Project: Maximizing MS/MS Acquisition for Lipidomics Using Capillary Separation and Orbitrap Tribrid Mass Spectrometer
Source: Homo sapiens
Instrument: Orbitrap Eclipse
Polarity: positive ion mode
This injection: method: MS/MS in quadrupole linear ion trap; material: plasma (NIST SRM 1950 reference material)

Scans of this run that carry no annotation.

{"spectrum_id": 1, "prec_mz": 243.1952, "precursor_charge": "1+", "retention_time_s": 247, "moz": [43.9400,54.9540,57.0491,57.9410,62.0680,66.9590,81.0090,84.0630,85.0180,95.0390,102.0670,113.1461,123.1121,128.0580,143.1290,145.0140,169.0971,173.1160,184.1021,193.0371,202.0531,216.9710], "RelativeIntensity": [6,8,19,4,13,8,16,10,9,5,100,3,38,5,9,12,3,4,3,16,26,2]}

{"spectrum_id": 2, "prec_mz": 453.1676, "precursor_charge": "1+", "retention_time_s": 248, "moz": [99.8510,175.1310,208.8840,210.0120,213.2410,225.9690,245.2630,264.7860,272.9960,296.1840,316.7831,319.2831,327.1750,335.0171,343.0110,369.0550,385.4170,394.7840,410.2920,417.0361,435.1180,444.4261], "RelativeIntensity": [48,36,32,33,52,40,31,34,32,32,100,30,41,66,35,35,28,45,29,31,94,63]}

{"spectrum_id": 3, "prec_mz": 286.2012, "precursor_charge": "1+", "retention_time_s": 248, "moz": [54.9660,56.9660,62.9581,68.9321,70.9941,72.9740,81.0770,99.0020,111.0890,117.1441,125.0880,147.1231,161.0010,161.9870,162.9110,166.8920,170.9830,185.0151,226.2511,229.0800,269.1381,271.0230], "RelativeIntensity": [27,19,13,59,17,9,9,100,67,15,22,11,24,17,12,10,16,15,14,17,24,14]}

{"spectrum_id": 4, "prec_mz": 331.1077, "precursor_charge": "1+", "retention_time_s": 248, "moz": [64.9210,71.0560,72.9370,80.9660,90.9540,91.9680,99.0030,101.0810,108.0701,117.1231,147.0920,149.0090,150.0180,161.0730,177.1520,214.9990,228.9771,238.0591,257.1620,270.8890,275.1471,313.2041], "RelativeIntensity": [5,4,4,4,8,4,100,4,45,4,4,5,5,4,5,5,11,5,4,9,5,5]}

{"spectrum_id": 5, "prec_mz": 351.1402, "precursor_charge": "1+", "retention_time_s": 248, "moz": [57.0050,58.9930,69.0150,81.0660,90.9900,101.0640,109.0680,111.1041,123.0731,124.9441,133.0680,143.1000,149.1240,172.0530,210.1920,218.0181,228.1340,290.9780,293.0681,304.1870,309.1711,315.3160], "RelativeIntensity": [18,16,9,9,17,72,6,9,19,7,7,7,12,7,7,8,100,7,6,7,7,12]}

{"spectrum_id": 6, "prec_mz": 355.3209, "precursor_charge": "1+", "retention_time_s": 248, "moz": [57.0291,71.0470,72.9111,74.9810,85.0420,86.0901,91.0680,94.8880,133.0860,161.0030,171.0290,199.0200,231.9191,268.9231,285.0211,302.8091,318.9720], "RelativeIntensity": [5,2,57,2,3,3,66,3,2,5,2,3,2,13,100,4,4]}

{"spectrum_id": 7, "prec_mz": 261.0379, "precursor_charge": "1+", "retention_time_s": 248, "moz": [54.9490,56.9420,66.9531,83.1131,85.0550,92.9180,95.0400,107.1081,108.9960,112.9291,113.9240,123.0560,135.1070,148.8800,159.1640,160.0091,173.0440,177.0531,187.1650,203.1450,218.9890,243.1220], "RelativeIntensity": [57,50,38,43,41,36,54,53,67,45,46,48,40,43,47,74,32,55,53,100,54,37]}

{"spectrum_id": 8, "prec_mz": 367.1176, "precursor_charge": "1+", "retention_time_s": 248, "moz": [56.9560,58.9441,84.9200,187.9471,225.9780,239.1170,243.0680,244.0350,262.0380], "RelativeIntensity": [4,9,15,3,66,2,3,100,3]}

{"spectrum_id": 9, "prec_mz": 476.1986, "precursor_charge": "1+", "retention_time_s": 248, "moz": [148.9950,149.9690,151.0800,166.9430,167.9601,222.0150,223.1040,224.1160,225.2840,225.9730,226.9621,227.9571,238.9230,240.2250,241.0381,242.2110,297.1871,298.0460,299.0181,299.9460,301.0610,372.0520], "RelativeIntensity": [68,31,39,51,27,27,47,53,29,38,52,45,27,30,43,30,53,38,29,49,43,100]}

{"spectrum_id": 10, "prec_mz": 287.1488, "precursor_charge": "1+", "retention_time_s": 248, "moz": [54.9050,56.9861,62.8970,68.9750,72.9320,81.0721,99.0010,111.1520,117.0460,125.1000,132.9710,161.0240,162.0090,162.9550,171.1210,172.0161,174.0550,215.0141,217.8810,231.1720,241.1561,270.9510], "RelativeIntensity": [17,10,12,22,11,8,100,30,12,11,7,20,22,7,13,7,11,11,8,7,7,9]}

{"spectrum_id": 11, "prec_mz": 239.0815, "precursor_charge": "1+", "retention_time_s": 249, "moz": [56.9070,68.9201,71.0330,72.9730,81.0260,85.0280,89.0050,90.9981,95.1341,97.1281,105.0240,119.1380,121.1161,123.0920,133.0581,143.0690,148.9430,163.0170,165.1140,181.2070,197.1151,221.1320], "RelativeIntensity": [21,8,10,40,13,6,24,61,7,9,28,7,6,14,6,6,6,8,7,6,9,100]}

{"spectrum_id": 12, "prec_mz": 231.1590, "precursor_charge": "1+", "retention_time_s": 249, "moz": [69.0710,69.9901,93.1240,95.0441,105.0560,119.0860,120.9790,128.9921,133.0830,147.0860,147.9780,148.9691,156.9521,160.8980,171.0521,173.0730,175.0430,184.9790,189.0871,194.8701,202.9260,212.9910], "RelativeIntensity": [39,48,38,59,55,69,65,52,42,88,42,64,58,82,43,38,57,88,66,38,41,100]}

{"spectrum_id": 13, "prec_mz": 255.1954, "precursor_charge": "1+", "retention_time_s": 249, "moz": [54.9790,57.0271,68.9850,71.0910,83.0930,84.9430,95.0950,97.0130,99.0000,109.1491,111.1090,114.1150,135.1771,136.9880,142.0580,159.1150,179.0240,181.0601,195.1290,213.1060,237.1170,255.1950], "RelativeIntensity": [21,46,28,19,20,18,23,25,18,13,14,17,14,14,18,13,10,9,10,8,15,100]}

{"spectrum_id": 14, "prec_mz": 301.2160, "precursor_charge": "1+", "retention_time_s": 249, "moz": [54.9571,56.9480,58.0050,95.0380,104.9801,123.1410,129.0670,133.1550,139.0510,140.1500,144.8621,162.9170,172.8640,211.0520,213.0291,216.0100,241.9980,246.9180,255.0580,256.7550,260.1171,283.0470], "RelativeIntensity": [17,39,29,22,15,45,20,30,15,37,19,20,15,19,35,48,74,20,49,16,60,100]}

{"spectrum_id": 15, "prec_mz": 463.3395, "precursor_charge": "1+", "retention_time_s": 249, "moz": [74.0290,91.0370,92.1201,149.0630,150.0960,167.0151,168.0250,299.1530,326.0691,340.8630,341.7891,342.1571,344.0650,350.9631,358.6970,359.0470,359.9330,405.2640,430.0780,430.4810,446.0070,463.3450], "RelativeIntensity": [3,9,5,5,6,8,4,4,3,5,6,8,8,2,8,21,100,2,28,8,4,40]}

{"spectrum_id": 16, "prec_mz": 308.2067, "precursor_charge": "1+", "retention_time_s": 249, "moz": [56.9650,58.9980,66.9760,69.9341,73.0380,100.9911,114.9860,117.0820,120.9791,129.1150,133.0880,137.0960,150.9610,162.9770,184.8211,234.0830,254.0731,255.0951,258.0961,272.2020,272.9210,290.9510], "RelativeIntensity": [100,83,11,24,19,81,20,12,33,21,28,14,9,14,14,17,12,10,21,17,21,33]}

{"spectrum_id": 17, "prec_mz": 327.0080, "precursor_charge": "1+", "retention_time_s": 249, "moz": [73.1011,77.0291,85.0600,86.0220,90.9370,98.9550,119.0470,123.0460,152.8290,153.8891,186.9271,190.0310,209.0040,221.0981,224.8980,230.1820,233.8110,234.1550,239.0580,245.0351,251.8631,310.1190], "RelativeIntensity": [7,3,8,4,6,18,4,3,5,5,4,4,4,92,28,6,3,8,100,5,4,4]}

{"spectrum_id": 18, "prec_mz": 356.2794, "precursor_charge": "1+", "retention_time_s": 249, "moz": [57.0100,70.9051,73.0131,74.0101,83.0371,87.1241,99.0441,108.1291,123.1230,147.0511,160.9971,177.0410,183.9261,194.8881,201.9560,214.9531,232.7740,249.1910,285.0280,286.0331,338.1390,339.7840], "RelativeIntensity": [22,7,62,20,10,5,5,9,4,7,4,6,4,5,5,7,13,17,26,100,9,4]}

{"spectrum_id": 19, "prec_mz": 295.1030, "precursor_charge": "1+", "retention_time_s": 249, "moz": [56.9770,69.0550,69.9430,73.0670,74.0240,81.0280,87.0011,91.1141,92.0520,93.0470,99.1030,124.0480,140.1241,142.9091,181.9921,196.1190,223.9651,226.0910,227.0221,228.0840,262.2001,283.9030], "RelativeIntensity": [19,11,10,20,19,12,10,13,12,13,35,14,9,11,13,10,14,76,78,100,15,9]}

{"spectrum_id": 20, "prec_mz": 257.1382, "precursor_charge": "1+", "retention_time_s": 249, "moz": [54.9220,56.9440,69.0120,70.9770,81.0511,84.9810,89.0100,94.9330,102.1220,107.9980,109.0700,113.0310,123.1540,136.0850,142.0331,143.0331,144.8630,159.1120,171.1701,183.1500,193.0110,210.9601], "RelativeIntensity": [27,86,34,30,45,29,21,20,99,100,22,18,70,56,45,54,24,23,22,19,43,20]}

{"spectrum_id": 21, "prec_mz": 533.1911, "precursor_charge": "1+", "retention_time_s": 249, "moz": [91.0420,149.0570,150.0670,167.0311,168.0911,221.0790,222.0571,224.9411,226.1160,226.9660,227.8790,239.0370,240.1750,284.8971,294.9690,299.0821,300.1080,330.0391,360.0911,368.9030,370.2250,411.2640], "RelativeIntensity": [9,55,30,28,18,90,46,48,46,13,12,100,52,16,17,44,26,11,12,10,16,10]}

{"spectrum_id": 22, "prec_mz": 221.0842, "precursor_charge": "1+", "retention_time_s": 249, "moz": [56.9880,73.0940,74.0760,75.0541,81.1020,89.0450,91.0001,91.9631,93.0520,95.0910,97.0401,105.0430,107.0550,109.0710,121.1370,122.9871,149.0240,165.0601,166.9841,177.0641,205.1570,208.9540], "RelativeIntensity": [4,27,3,8,2,2,23,3,12,4,4,3,3,3,5,3,100,2,3,7,6,11]}

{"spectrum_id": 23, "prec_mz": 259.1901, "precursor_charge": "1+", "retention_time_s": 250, "moz": [54.9100,56.9551,81.0550,101.0090,105.0490,111.0540,128.9760,141.9780,149.1960,157.1430,158.8851,166.8710,171.0900,175.1930,177.0820,182.8491,185.0750,212.8500,213.2280,215.0340,241.1120,259.1870], "RelativeIntensity": [14,20,16,30,15,31,42,13,19,11,54,25,12,17,17,17,12,12,13,64,29,100]}

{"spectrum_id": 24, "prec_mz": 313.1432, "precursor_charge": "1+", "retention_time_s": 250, "moz": [54.9310,56.9600,71.0860,81.0480,91.0920,92.0310,97.0610,99.0090,123.0830,139.0771,144.8810,149.0690,149.9100,150.9230,185.1671,193.0691,202.1150,203.0730,225.0600,226.0700,227.1590,246.1160], "RelativeIntensity": [55,52,42,53,88,51,22,18,42,100,17,72,25,18,37,28,21,96,20,60,29,32]}

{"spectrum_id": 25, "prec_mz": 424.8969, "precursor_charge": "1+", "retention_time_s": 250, "moz": [90.9161,98.9881,99.9650,119.9300,141.0490,184.0981,184.8080,220.9060,232.9510,234.1350,273.2280,288.8720,301.9590,308.2860,310.8510,326.7790,336.8311,356.3770,356.7510,384.8060,385.3100,396.8820], "RelativeIntensity": [66,28,11,4,5,7,5,100,4,8,7,73,8,4,9,6,4,7,4,17,7,4]}

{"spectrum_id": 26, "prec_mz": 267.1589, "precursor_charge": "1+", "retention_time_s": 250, "moz": [54.9071,56.9520,68.9720,80.9740,82.9511,84.9201,95.1061,97.0580,99.0540,102.8940,105.1120,109.0930,118.9370,123.1490,124.9981,133.0421,147.0531,151.1060,224.9991,225.9840,243.9890,249.1090], "RelativeIntensity": [9,35,19,11,11,100,27,8,19,12,11,24,10,14,10,7,8,19,10,44,86,35]}

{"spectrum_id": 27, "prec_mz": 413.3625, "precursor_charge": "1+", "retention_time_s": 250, "moz": [56.9480,59.0211,71.0880,99.9230,101.0460,123.1110,129.0841,140.8630,168.9600,171.0850,189.1290,203.1820,212.1990,239.2090,265.1670,285.3011,301.1830,313.7701,317.1920,343.1040,395.2610,395.8110], "RelativeIntensity": [15,10,15,16,14,14,31,11,9,39,13,12,19,16,11,10,100,13,10,10,19,9]}

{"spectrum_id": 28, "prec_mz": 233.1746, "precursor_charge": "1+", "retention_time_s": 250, "moz": [56.9240,59.0190,68.8921,85.0350,93.0460,95.1310,100.9651,107.0111,119.1301,121.0821,135.0990,145.1241,158.9650,160.9861,163.0150,173.0611,175.1471,176.9411,187.1670,191.0361,215.0250,215.9101], "RelativeIntensity": [100,82,39,40,18,39,23,19,24,60,37,26,57,23,62,34,49,46,28,19,94,29]}

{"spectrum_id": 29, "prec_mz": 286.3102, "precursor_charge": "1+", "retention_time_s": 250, "moz": [58.0400,69.0761,71.0531,85.0311,86.0841,95.0470,97.0610,109.0080,125.0490,145.1060,153.0010,160.0701,163.0851,209.1640,216.8890,218.8610,222.9900,244.8550,251.1261,257.9190,267.9380,270.0280], "RelativeIntensity": [32,31,58,100,46,50,57,39,23,76,25,33,62,25,54,41,24,28,33,31,35,45]}

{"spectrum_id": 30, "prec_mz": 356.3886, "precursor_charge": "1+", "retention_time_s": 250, "moz": [56.8990,72.9181,73.9550,81.0860,84.0040,85.0851,91.0960,92.1281,97.0780,111.0360,116.9970,145.0891,161.0351,211.1880,211.8000,223.0740,249.1200,269.0961,269.8250,284.9250,286.0240,338.2570], "RelativeIntensity": [30,87,18,9,16,25,71,38,13,9,9,10,18,10,15,9,34,14,13,10,100,12]}

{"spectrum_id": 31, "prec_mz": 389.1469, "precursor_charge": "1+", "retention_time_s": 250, "moz": [71.0050,91.0760,128.9640,147.0150,147.9641,149.0170,168.9340,184.8550,215.0921,222.8901,227.1191,229.1240,243.1560,285.7070,288.8710,299.0450,301.0800,302.3480,302.9900,328.9501,355.7940,371.4310], "RelativeIntensity": [29,63,61,100,46,30,25,74,24,56,52,37,20,24,23,35,45,18,27,18,22,26]}

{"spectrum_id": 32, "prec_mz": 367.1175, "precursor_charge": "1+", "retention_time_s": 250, "moz": [57.0811,58.9400,82.9040,101.0220,143.1051,163.1661,193.0851,213.0520,213.8030,226.0480,226.7720,227.1121,227.8440,232.9791,234.9700,243.7730,244.1560,245.1110,249.9181,290.9401,332.0081,350.3280], "RelativeIntensity": [3,16,5,100,3,4,3,4,5,14,11,20,3,6,5,7,33,52,4,4,4,4]}

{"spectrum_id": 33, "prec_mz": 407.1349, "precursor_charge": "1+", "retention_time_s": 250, "moz": [73.0091,102.0900,123.0350,146.1191,148.9200,193.0980,203.1571,215.0680,224.0091,235.7820,243.1960,254.0170,276.9780,286.7171,301.7010,303.8380,330.8161,336.8810,339.0150,357.2761,388.9180,389.3530], "RelativeIntensity": [41,44,32,67,54,44,30,70,57,36,33,31,32,31,31,43,34,32,41,42,28,100]}

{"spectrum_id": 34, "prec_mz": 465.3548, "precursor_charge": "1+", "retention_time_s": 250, "moz": [72.9881,92.0831,102.0831,109.0481,118.8730,148.9370,151.0021,171.2191,192.1460,321.3140,335.1201,344.1040,360.2191,360.9771,361.4210,361.9870,373.8240,383.2141,408.9801,430.2120,431.0951,432.2090], "RelativeIntensity": [16,10,13,9,11,17,13,7,7,9,16,20,10,23,13,100,7,9,12,8,7,32]}

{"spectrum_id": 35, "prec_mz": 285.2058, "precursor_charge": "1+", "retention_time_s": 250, "moz": [57.0380,62.9560,70.9800,82.9810,83.9701,84.9800,88.0691,98.9400,122.9960,142.1001,143.1020,144.0491,159.9131,160.9500,203.0860,216.1130,243.8200,244.2151,267.0420,268.8040,269.2310,270.9311], "RelativeIntensity": [49,31,16,14,31,46,49,100,20,75,60,72,66,36,21,17,22,31,23,69,27,26]}

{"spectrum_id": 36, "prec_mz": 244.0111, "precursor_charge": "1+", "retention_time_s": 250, "moz": [54.9291,56.9731,57.9830,62.0620,72.9750,80.9960,82.0790,83.1080,84.1170,85.0130,102.1350,103.0360,112.0410,115.1160,123.0660,124.0021,159.9521,162.0200,188.0901,202.1740,216.0700,226.0970], "RelativeIntensity": [67,12,9,6,29,13,5,100,7,92,51,23,9,5,20,9,31,8,6,7,15,28]}

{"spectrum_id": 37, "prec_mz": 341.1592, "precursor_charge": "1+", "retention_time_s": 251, "moz": [54.9250,56.9750,69.0470,70.9880,73.0340,75.0390,81.0570,91.0490,92.9290,99.0380,107.0541,111.0141,113.0941,134.9671,152.9131,171.0740,179.1380,225.2650,227.0021,294.8701,323.1021,325.0010], "RelativeIntensity": [15,7,2,5,82,6,6,85,3,100,2,3,2,2,2,4,2,2,2,3,5,34]}

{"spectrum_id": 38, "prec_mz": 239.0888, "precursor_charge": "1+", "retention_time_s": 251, "moz": [44.9190,57.0030,58.9300,69.0381,73.0061,80.9520,85.0060,89.0720,91.0270,94.9590,105.0891,109.0720,111.1241,121.0690,123.0010,133.0541,137.0730,148.9180,162.9370,166.9531,179.0520,221.1091], "RelativeIntensity": [26,22,11,9,32,14,6,30,44,16,20,13,8,6,10,6,6,6,11,7,6,100]}

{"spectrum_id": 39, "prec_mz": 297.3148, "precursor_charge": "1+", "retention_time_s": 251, "moz": [54.9201,57.0151,69.0880,71.0691,72.9220,80.9980,83.0591,85.1130,91.0220,92.0601,93.0360,95.1330,97.0850,123.1121,172.9901,225.0300,225.9770,226.2850,227.0570,229.0950,281.1000,283.0171], "RelativeIntensity": [37,19,9,12,27,18,8,5,34,5,10,6,7,6,5,45,17,9,100,14,12,16]}

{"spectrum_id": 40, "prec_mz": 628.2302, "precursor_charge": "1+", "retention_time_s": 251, "moz": [166.8860,221.1301,222.1621,223.0361,224.7500,225.0970,225.9221,227.0051,239.1180,240.1431,241.0000,241.9290,296.9730,298.9791,301.0230,327.1520,354.9130,357.0381,371.1690,372.1700,373.1540,466.3670], "RelativeIntensity": [30,25,27,100,20,27,31,62,37,77,53,20,34,34,51,22,25,28,25,27,28,24]}

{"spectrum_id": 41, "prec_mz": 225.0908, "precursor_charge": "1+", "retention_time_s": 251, "moz": [54.9501,56.9630,69.0001,72.9331,81.0360,82.9771,84.9380,90.9470,95.0650,107.0181,109.1450,121.0721,123.0391,209.0870], "RelativeIntensity": [100,3,2,21,2,46,11,7,3,3,3,4,4,6]}

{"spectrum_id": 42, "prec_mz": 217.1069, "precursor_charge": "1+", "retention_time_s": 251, "moz": [77.0660,95.0291,105.0640,140.9940], "RelativeIntensity": [20,100,16,35]}

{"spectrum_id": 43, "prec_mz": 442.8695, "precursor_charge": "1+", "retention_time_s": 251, "moz": [72.9461,91.0440,98.8840,102.0300,123.0340,148.9480,167.0130,184.1321,213.1560,217.2611,221.0950,226.9680,238.9940,268.9901,281.0270,284.8460,285.2321,299.1400,335.3900,335.9120,355.0960,392.9590], "RelativeIntensity": [8,15,6,3,8,21,22,3,3,4,82,4,100,6,4,6,9,31,5,3,20,4]}

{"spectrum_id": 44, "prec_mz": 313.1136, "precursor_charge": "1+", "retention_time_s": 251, "moz": [54.9051,57.0080,68.9520,78.9501,81.0760,91.0380,92.0561,99.0240,99.9771,125.1160,148.9881,150.0130,153.0350,225.1640,226.1071], "RelativeIntensity": [83,4,3,5,46,78,55,13,3,2,33,28,5,100,6]}

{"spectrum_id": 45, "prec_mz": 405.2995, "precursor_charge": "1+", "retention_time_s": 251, "moz": [56.9370,71.0150,91.0160,101.0361,102.1010,149.0641,150.1410,222.0571,225.0640,226.0431,226.9911,228.0310,229.0430,241.0860,242.0450,296.0461,296.9550,298.1690,301.1640,301.9030,315.1880,315.9510], "RelativeIntensity": [26,66,22,21,24,100,18,43,38,36,88,92,22,72,32,19,22,46,31,28,23,21]}

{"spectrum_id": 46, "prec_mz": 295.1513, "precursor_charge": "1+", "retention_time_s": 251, "moz": [56.9641,72.9871,91.0591,225.0020,227.0480,295.1551], "RelativeIntensity": [3,20,25,100,17,4]}

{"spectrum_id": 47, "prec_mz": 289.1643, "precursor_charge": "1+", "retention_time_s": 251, "moz": [55.0041,57.0241,68.9200,90.8620,95.0480,99.0550,106.9640,109.0700,110.9600,123.1340,125.0191,148.0780,162.9050,166.1320,182.9800,198.9750,201.2510,203.0771,215.0741,220.8410,271.1251,289.1640], "RelativeIntensity": [20,8,4,100,4,72,6,5,4,5,8,10,8,14,4,5,5,5,6,16,28,44]}

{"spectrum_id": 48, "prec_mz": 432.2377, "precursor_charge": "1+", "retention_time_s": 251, "moz": [56.9300,70.9901,72.9011,75.0770,76.9490,85.0581,91.0641,98.9590,99.8820,119.1411,120.0400,135.1240,149.0040,186.9920,208.8330,210.8730,222.8780,322.9671,333.2090,360.8641,364.7060,416.3161], "RelativeIntensity": [11,49,9,7,11,37,14,100,8,43,20,13,47,6,21,22,8,8,9,11,7,17]}

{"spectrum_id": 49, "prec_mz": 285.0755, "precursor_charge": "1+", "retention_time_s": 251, "moz": [57.0550,62.9620,68.9651,71.0750,84.1000,85.0190,88.0300,89.0611,95.0760,99.1060,125.0980,141.9540,143.0240,144.1120,159.9400,160.8570,162.9040,170.0590,215.9690,229.0431,243.9470,268.9380], "RelativeIntensity": [31,46,16,18,27,39,51,31,15,82,22,71,76,100,40,19,17,17,39,15,35,66]}

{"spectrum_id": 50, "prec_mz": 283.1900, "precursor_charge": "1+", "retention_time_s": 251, "moz": [54.9781,88.0611,142.1250], "RelativeIntensity": [11,37,100]}

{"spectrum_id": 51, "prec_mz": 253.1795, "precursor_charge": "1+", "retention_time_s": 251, "moz": [56.9691,69.0500,70.0280,70.9730,81.9550,83.0631,95.0750,97.0511,99.0331,120.1290,138.1680,142.0390,159.1400,161.1001,178.8150,180.0541,191.9631,194.9460,208.1041,209.9331,236.1671,237.0280], "RelativeIntensity": [27,31,26,25,21,31,53,28,32,37,24,40,22,23,22,45,19,37,32,27,100,23]}

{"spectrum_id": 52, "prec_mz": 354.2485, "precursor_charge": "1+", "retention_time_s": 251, "moz": [55.0191,68.8790,70.9460,72.9901,81.0841,83.1060,84.9691,87.0960,101.0811,103.1370,126.0600,127.0850,154.9740,167.1450,211.9671,219.0151,224.1070,225.0531,230.8661,277.2170,280.0650,319.2421], "RelativeIntensity": [10,11,8,23,7,15,32,100,15,51,10,12,10,12,10,10,7,12,12,7,9,9]}

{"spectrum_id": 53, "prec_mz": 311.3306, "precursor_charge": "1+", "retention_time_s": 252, "moz": [54.9060,57.0261,68.9930,73.0200,75.0410,85.1130,90.9670,100.9840,111.0610,221.0461,225.0790,227.0370,238.9910,251.1451], "RelativeIntensity": [2,7,5,18,2,2,12,2,3,84,33,5,100,4]}

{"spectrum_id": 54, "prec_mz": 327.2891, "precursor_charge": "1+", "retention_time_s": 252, "moz": [57.0401,66.9580,69.0160,71.0941,84.9920,93.0960,95.0420,98.9741,112.9061,127.1311,151.9661,153.0670,172.9810,174.9230,214.9810,228.0050,228.9540,233.0020,240.1211,250.9930,281.2081,309.2070], "RelativeIntensity": [9,8,3,5,6,4,7,100,3,4,7,19,4,16,11,3,3,31,3,12,4,5]}

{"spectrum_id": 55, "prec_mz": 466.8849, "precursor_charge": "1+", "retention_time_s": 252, "moz": [90.9320,145.9990,148.8381,159.1561,194.9460,224.1810,262.8580,263.2701,315.8570,320.2301,330.6830,331.0640,335.4050,355.0060,364.4410,370.8770,384.9541,403.2060,407.1230,411.2740,416.3770,433.9300], "RelativeIntensity": [26,19,11,18,37,40,100,33,17,11,24,26,13,14,12,17,16,14,12,34,20,13]}

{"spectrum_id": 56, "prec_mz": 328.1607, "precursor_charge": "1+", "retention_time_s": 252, "moz": [69.0631,73.0590,83.0970,88.0351,91.0960,94.9371,98.9920,109.0431,123.0620,144.9520,159.0771,202.1161,215.8980,216.2771,221.0441,225.0530,226.9551,233.9461,239.0800,245.2801,252.1371,309.9071], "RelativeIntensity": [3,9,5,4,12,3,22,6,5,5,3,11,3,3,99,29,6,5,100,4,5,3]}

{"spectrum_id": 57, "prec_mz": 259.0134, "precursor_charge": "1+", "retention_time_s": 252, "moz": [54.9621,56.9851,99.1111,101.1080,105.0111,109.0871,110.9821,121.0920,129.0520,133.0331,147.0081,149.0740,159.0330,166.9450,175.0320,184.9810,199.1540,203.2241,213.0660,214.9570,217.1730,241.1880], "RelativeIntensity": [44,42,37,44,28,30,51,30,96,27,47,27,100,46,52,52,40,27,67,89,39,61]}

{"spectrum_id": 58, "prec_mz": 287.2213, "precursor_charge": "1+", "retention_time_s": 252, "moz": [55.0310,56.9290,68.9941,80.9310,95.1030,99.0340,111.1031,125.0830,146.9910,149.1260,152.9970,159.1040,161.0030,163.0240,194.8641,199.0050,213.0280,218.0650,226.1590,259.1400,269.1620,271.0590], "RelativeIntensity": [25,17,75,15,14,100,57,11,11,18,11,13,23,16,13,15,14,17,14,12,59,11]}

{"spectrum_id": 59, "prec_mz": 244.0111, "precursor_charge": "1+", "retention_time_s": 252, "moz": [54.9110,58.0180,69.0051,73.0780,83.0040,84.0251,97.0970,99.0771,109.0750,111.0591,114.0390,114.9871,123.1210,128.9480,133.9110,140.9710,162.0401,211.1171,216.0220,218.0310,222.9531,227.9541], "RelativeIntensity": [23,10,47,17,16,19,16,15,10,18,10,100,9,8,17,12,30,12,8,12,9,10]}

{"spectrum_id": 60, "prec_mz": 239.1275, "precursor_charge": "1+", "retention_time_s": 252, "moz": [44.9081,57.0020,68.9830,72.9741,81.0510,89.0990,90.9940,95.0820,97.0511,104.9480,109.0590,123.1350,133.1071,137.1480,148.9580,161.0921,163.0350,169.2161,178.9910,193.0661,221.1010,239.1310], "RelativeIntensity": [18,13,4,21,4,11,26,8,5,12,4,10,6,5,3,3,4,3,3,3,52,100]}

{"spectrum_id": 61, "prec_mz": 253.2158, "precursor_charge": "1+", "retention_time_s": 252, "moz": [54.9830,56.9570,58.9580,69.0321,81.0930,83.0830,85.0180,95.0390,97.0960,98.9750,109.0691,113.1000,122.9660,141.0300,151.0651,165.0580,179.1050,192.9231,194.9051,197.1420,207.1431,235.1200], "RelativeIntensity": [14,44,14,15,13,16,26,33,27,100,21,11,40,65,16,11,23,12,11,83,11,19]}

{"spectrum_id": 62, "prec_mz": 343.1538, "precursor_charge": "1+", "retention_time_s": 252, "moz": [73.0110,74.9740,80.9781,90.9540,92.0320,93.0101,98.9500,101.0531,105.0930,143.1070,145.0961,163.0201,179.1260,190.0801,202.1580,215.2080,216.1980,219.9480,240.1990,297.1801,325.3910,327.0360], "RelativeIntensity": [74,20,18,48,15,31,16,13,72,21,18,100,14,15,49,20,17,31,39,18,17,34]}

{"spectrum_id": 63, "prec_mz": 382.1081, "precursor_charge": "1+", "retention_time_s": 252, "moz": [86.9930,91.1270,97.0040,101.0441,164.0060,166.0600,174.9761,181.9721,196.8000,214.1740,217.0141,240.9751,258.8321,277.8300,284.1121,287.2560,293.2941,296.1700,306.1030,322.1581,354.0831,364.1790], "RelativeIntensity": [90,31,51,73,100,30,41,59,45,34,48,98,32,33,33,29,31,33,39,57,36,41]}
